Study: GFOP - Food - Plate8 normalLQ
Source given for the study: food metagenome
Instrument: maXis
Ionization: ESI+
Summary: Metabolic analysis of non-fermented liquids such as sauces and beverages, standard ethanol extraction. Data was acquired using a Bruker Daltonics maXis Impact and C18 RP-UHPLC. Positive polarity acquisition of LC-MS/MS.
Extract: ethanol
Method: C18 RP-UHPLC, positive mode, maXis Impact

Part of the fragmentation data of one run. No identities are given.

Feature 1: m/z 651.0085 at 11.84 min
MZ,I(rel)
649.4533,0.51
649.1943,0.50
648.9442,0.37
648.4681,0.36
647.4918,0.56
621.4314,0.49
580.4419,0.32
563.3902,0.42
511.4075,0.24
453.3625,0.38
447.3038,0.26
391.3517,0.22
329.3116,0.22
286.2899,0.23
285.2846,1.00
257.2528,0.22
255.1606,0.22
197.2332,0.43
177.1169,0.36
131.1107,0.25
89.0629,0.67
85.1029,0.28

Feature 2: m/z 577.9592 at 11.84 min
MZ,I(rel)
576.4113,0.21
575.9112,0.23
575.4472,0.32
575.4057,0.34
574.4498,0.27
564.3926,0.22
563.3883,1.00
539.4386,0.19
505.3443,0.36
447.3033,0.25
401.2562,0.19
343.3281,0.40
285.2859,0.41
177.1151,0.28
131.1097,0.36
89.0621,0.59
85.1043,0.22

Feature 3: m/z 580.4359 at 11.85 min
MZ,I(rel)
580.4359,1.00
579.5089,0.01

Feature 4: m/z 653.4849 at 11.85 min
MZ,I(rel)
653.4847,1.00

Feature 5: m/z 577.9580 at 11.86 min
MZ,I(rel)
575.4103,0.45
574.4467,0.28
564.3913,0.44
563.3897,1.00
505.3447,0.36
481.3941,0.22
447.2979,0.26
389.2552,0.21
343.3301,0.54
285.2866,0.55
89.0621,0.86
85.1030,0.25

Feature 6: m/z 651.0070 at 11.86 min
MZ,I(rel)
649.4443,0.82
649.1941,0.80
648.9428,0.37
648.4557,0.31
647.4963,0.64
622.4383,0.33
621.4315,0.64
580.9401,0.40
580.4327,0.47
453.3657,0.39
431.3858,0.32
329.3125,0.26
285.2824,1.00
285.2293,0.27
257.2530,0.29
177.1174,0.47
131.1095,0.28
117.0931,0.33
89.0618,0.49
85.1038,0.29

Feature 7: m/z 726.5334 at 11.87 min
MZ,I(rel)
726.5331,1.00
723.5907,0.01
687.4551,0.01
686.4537,0.03
685.4495,0.05
289.1689,0.01
271.7143,0.01
271.2113,0.01

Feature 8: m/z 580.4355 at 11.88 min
MZ,I(rel)
580.4352,1.00
579.5090,0.01

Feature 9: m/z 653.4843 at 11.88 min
MZ,I(rel)
653.4841,1.00

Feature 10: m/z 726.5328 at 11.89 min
MZ,I(rel)
726.5318,1.00
723.5905,0.01
686.4541,0.01
685.4526,0.02
271.2131,0.01

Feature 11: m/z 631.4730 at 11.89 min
MZ,I(rel)
631.4709,1.00
629.5083,0.04
329.3097,0.01
324.3327,0.01

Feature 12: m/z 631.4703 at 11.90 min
MZ,I(rel)
631.4706,1.00
629.5089,0.02
